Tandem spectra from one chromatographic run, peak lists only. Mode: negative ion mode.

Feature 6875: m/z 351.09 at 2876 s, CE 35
305.12  100
333.17  12
323.18  8
203.25  4
307.09  4
245.09  3

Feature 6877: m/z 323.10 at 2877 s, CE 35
161.02  100
233.03  78
305.21  47
113.00  32
142.99  24
100.98  23
221.05  18
277.11  16
179.03  15
203.02  15
130.99  8
215.06  8
118.87  7
235.09  7
125.02  6
250.99  5
167.04  5
279.08  5
263.07  4
275.18  4
293.04  4
197.14  4

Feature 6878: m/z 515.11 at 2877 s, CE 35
353.14  100
203.06  8
299.10  8
173.00  4
335.19  3

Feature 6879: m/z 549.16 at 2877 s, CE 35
503.25  100
459.26  60
530.93  16
489.38  15
387.22  13
429.25  12
263.11  12
487.39  10
369.21  9
453.25  7
531.53  6
539.57  4
386.15  4
504.00  3
529.34  3
518.77  3

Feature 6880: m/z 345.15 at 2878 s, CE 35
286.16  100
285.10  40
310.21  38
160.94  27
327.24  22
328.27  15
309.26  9
142.94  8
162.08  6
112.96  5
268.26  5
198.90  5
100.97  4
256.14  3
184.13  3

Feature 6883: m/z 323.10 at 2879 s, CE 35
160.96  100
233.02  74
305.20  34
112.93  30
100.91  22
143.01  19
277.16  15
221.02  14
203.10  14
235.11  10
178.98  9
279.16  8
293.20  7
275.08  7
118.90  6
263.20  5
158.99  5
167.07  5
125.02  5
129.03  3
130.87  3

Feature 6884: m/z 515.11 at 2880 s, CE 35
353.21  100
203.04  7
299.05  5
335.22  5
255.12  4
172.96  4
497.16  4

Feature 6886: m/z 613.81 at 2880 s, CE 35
408.18  100
511.19  31
517.44  26
523.12  26
596.19  23
569.24  20
568.12  20
554.03  18
489.19  17
451.51  16
450.84  13
478.74  12
584.39  11
532.08  11
527.35  11
432.74  11
567.04  10
570.50  10
476.62  10
503.52  9
285.07  9
557.81  9
594.46  9
578.45  9
413.02  9
488.42  8
518.26  8
494.15  8
524.13  7
225.11  7
358.07  7
436.39  6
459.16  6
405.32  6
552.80  6
444.11  6

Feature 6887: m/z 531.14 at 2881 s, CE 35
357.17  100
177.01  23
339.13  13
487.34  9
351.21  8
313.21  8
513.11  7
484.87  7
179.11  6
369.34  5
327.17  4
295.40  3
375.20  3
503.43  3

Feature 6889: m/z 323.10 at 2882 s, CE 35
161.01  100
233.02  87
305.15  42
113.01  27
142.89  25
100.98  21
178.99  19
277.10  18
221.03  17
203.09  9
215.05  9
275.15  8
124.97  8
130.88  7
263.03  6
118.94  6
235.21  5
293.31  4
279.17  4
184.99  4
158.99  4
96.88  3

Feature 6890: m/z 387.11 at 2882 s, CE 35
341.16  100
225.10  35
343.02  32
369.34  24
326.99  19
178.99  14
368.55  11
296.51  7
277.17  7
351.08  6
285.40  5
248.94  5
283.95  5
191.29  4
283.15  4
313.19  3
187.05  3
297.16  3
267.14  3
323.31  3
160.88  3

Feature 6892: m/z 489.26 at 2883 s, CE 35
309.24  100
291.31  13
327.33  8
221.18  7
471.26  6
399.22  4

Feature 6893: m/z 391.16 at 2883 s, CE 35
345.01  100
229.21  87
373.24  72
331.13  44
183.13  42
243.13  33
359.19  27
160.97  25
273.25  21
284.60  20
347.34  18
275.27  16
301.30  12
271.16  11
371.21  10
294.97  10
185.19  10
222.95  9
361.53  9
319.06  9
343.23  9
302.95  8
326.79  8
355.32  7
195.10  7
252.12  6
211.07  6
335.35  6
346.14  6
321.27  6
130.67  5
118.94  5
279.26  5
374.37  5
363.06  5
247.13  4

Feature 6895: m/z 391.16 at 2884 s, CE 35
229.21  100
345.02  82
272.84  35
331.30  29
359.10  28
160.91  26
347.18  22
183.02  22
295.15  21
373.39  19
204.90  13
303.20  12
371.35  12
363.25  10
284.78  9
261.46  8
374.23  8
225.21  7
299.17  7
337.38  7
281.23  7
199.21  6
297.25  6
348.00  6
354.77  6
285.43  6
241.32  5
322.87  5
327.12  5
289.08  4
210.91  4
129.14  4
318.33  4
195.06  4
236.00  4
319.33  4

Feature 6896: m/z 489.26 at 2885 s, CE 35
309.28  100
291.31  11
327.18  11
221.14  8
399.13  3

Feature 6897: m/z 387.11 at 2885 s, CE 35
341.27  100
225.20  49
369.13  42
343.19  40
327.17  32
340.66  17
178.98  12
313.03  7
357.34  6
322.93  5
325.34  5
333.33  5
160.93  5
131.04  4
297.31  4
266.99  4
244.99  4
291.13  4
269.28  4
370.08  3
231.23  3
262.84  3
295.40  3
217.17  3

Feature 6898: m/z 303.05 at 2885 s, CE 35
285.09  100
176.95  11
125.01  6

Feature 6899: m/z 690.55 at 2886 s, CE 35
610.32  100
672.19  89
511.18  58
660.84  44
409.03  44
492.78  42
570.51  40
586.67  35
645.42  35
631.05  32
398.12  31
518.87  26
377.19  24
538.01  24
644.81  23
658.26  22
525.22  22
667.82  21
642.91  20
630.17  18
647.22  17
544.06  16
528.06  16
494.49  15
584.20  14
668.70  14
563.77  13
453.49  13
639.34  11
622.19  11
331.40  11
348.53  10
294.06  10
583.50  10
469.09  10
643.82  9

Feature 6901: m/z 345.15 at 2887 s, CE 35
285.12  100
161.04  25
309.12  23
327.15  20
143.02  8
255.09  8
183.10  7
113.00  5
315.07  4
267.19  3

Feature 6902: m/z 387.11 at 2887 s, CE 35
341.11  100
225.18  46
327.06  34
343.38  18
369.14  18
297.16  16
178.94  9
342.65  8
351.30  4
326.24  3
315.16  3
113.04  3
283.29  3
307.34  3

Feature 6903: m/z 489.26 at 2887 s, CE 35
309.28  100
327.32  16
291.32  14
471.35  13
221.08  11
445.34  5
399.15  5
369.28  4
469.16  4
443.22  3
273.26  3

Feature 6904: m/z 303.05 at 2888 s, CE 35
285.08  100
177.04  9
124.94  4
259.17  3

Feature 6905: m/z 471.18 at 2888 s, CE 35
425.14  100
427.18  51
317.17  48
309.19  40
453.37  39
263.18  35
334.61  32
440.51  30
365.07  25
409.51  24
323.23  23
219.06  18
435.08  18
449.23  18
381.26  16
428.33  16
351.11  13
383.15  13
209.27  11
179.02  11
375.25  10
407.46  9
395.64  9
287.21  8
297.24  8
408.49  8
291.11  8
397.21  7
336.37  7
310.39  6
456.09  6
303.36  6
332.32  6
275.88  5
411.53  5
354.33  4

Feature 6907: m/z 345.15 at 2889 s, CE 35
285.18  100
161.02  25
327.12  21
309.12  20
142.97  11
255.19  10
113.03  5
183.15  5
100.98  4
315.12  3
299.09  3

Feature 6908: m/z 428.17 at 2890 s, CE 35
324.21  100

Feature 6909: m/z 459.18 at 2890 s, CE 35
279.20  100
441.23  38
413.22  33
415.05  24
297.20  23
278.55  13
339.22  11
399.23  11
428.91  10
277.07  9
315.13  9
363.07  8
295.10  8
280.95  8
357.28  8
395.96  7
427.47  7
369.22  7
330.93  7
449.60  6
345.28  6
359.38  6
341.32  6
138.98  6
388.21  6
313.92  6
375.13  5
398.43  5
323.00  5
421.16  4
189.34  4
327.25  4
168.65  3
423.08  3
367.34  3
300.83  3

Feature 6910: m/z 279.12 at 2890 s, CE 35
139.03  100
235.07  63
205.02  41
249.02  31
261.10  20
169.07  14
251.06  10
233.03  9
264.01  7
168.19  6
187.21  6
177.21  6
121.86  5
98.98  5
195.02  4
134.91  4
137.02  4

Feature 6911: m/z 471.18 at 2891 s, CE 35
425.06  100
263.02  55
453.39  45
317.22  32
411.10  27
427.36  23
391.40  19
287.31  18
335.04  15
245.09  14
441.25  13
309.27  13
409.27  13
276.13  12
305.02  12
452.32  11
380.99  11
388.12  9
363.24  9
316.60  9
407.02  8
386.22  7
293.17  7
219.02  6
454.37  6
451.24  5
282.10  4
462.43  4
203.31  4
439.51  4
279.05  3
327.57  3

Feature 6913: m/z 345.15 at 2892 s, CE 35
285.17  100
160.99  26
309.13  25
327.28  21
255.15  13
143.01  9
183.17  5
100.92  5
113.02  5
301.13  5
267.23  4
326.67  4

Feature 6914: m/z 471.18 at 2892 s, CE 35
425.12  100
317.08  34
453.14  32
263.00  19
335.05  17
309.25  12
409.08  11
380.87  9
427.16  8
411.24  7
435.24  7
201.18  7
178.77  6
287.25  5
426.32  5
353.56  5
275.91  5
395.00  4
363.25  4
326.94  4
428.35  4
219.33  3

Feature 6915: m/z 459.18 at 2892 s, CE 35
279.13  100
413.31  12
440.89  12
297.10  8
139.06  7
429.24  6
393.06  6
368.55  6
343.34  5
415.52  5
369.32  5
309.18  4
416.19  4
439.41  4
261.49  3
427.63  3
441.65  3
341.59  3
357.05  3

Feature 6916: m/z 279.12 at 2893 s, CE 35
139.00  100
205.22  43
235.01  37
249.04  37
169.01  13
232.92  8
217.15  5
261.02  4
187.13  4
219.16  4
147.07  4
191.03  3

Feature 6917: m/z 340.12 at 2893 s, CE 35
296.16  100

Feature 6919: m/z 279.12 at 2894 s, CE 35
138.98  100
235.15  66
249.13  56
205.13  43
169.07  17
217.09  14
261.18  14
165.16  6
137.10  6
191.16  5
168.17  5
233.02  4
113.05  4
231.11  4

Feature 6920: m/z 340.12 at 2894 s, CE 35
296.16  100

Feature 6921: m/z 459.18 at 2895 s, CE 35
279.17  100
413.22  20
441.32  16
399.23  16
369.15  13
415.17  11
357.29  10
440.44  9
431.30  7
405.21  7
423.22  7
313.39  7
139.04  6
411.89  6
363.07  6
421.05  6
187.14  5
137.02  5
216.75  5
389.39  4
416.23  4
345.23  4
367.31  4
361.16  4
397.77  4
315.41  4
258.99  4
323.33  4
281.24  3
327.66  3
335.47  3

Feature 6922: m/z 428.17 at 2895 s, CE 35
324.12  100
280.22  3

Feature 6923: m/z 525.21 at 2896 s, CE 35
327.29  100
489.31  44
507.26  22
259.18  20
345.11  18
493.48  18
479.45  16
363.31  13
347.17  13
481.17  11
492.46  10
319.00  9
429.17  8
410.87  8
506.63  7
403.13  7
451.33  7
467.01  7
369.43  7
436.92  7
426.31  6
405.40  6
466.29  6
160.99  5
314.83  5
301.39  5
389.32  5
351.44  4
465.20  4
481.99  4
201.20  3
250.03  3
449.29  3

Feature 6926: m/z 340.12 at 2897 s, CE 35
296.17  100

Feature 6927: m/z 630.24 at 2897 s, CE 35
468.27  100
494.25  91
332.28  11
358.18  11
586.30  3

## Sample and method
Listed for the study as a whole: food metagenome, blank sample
Mass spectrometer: LTQ-FT (Thermo Fisher Scientific)
Run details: organism: food metagenome; food: Honey
Project: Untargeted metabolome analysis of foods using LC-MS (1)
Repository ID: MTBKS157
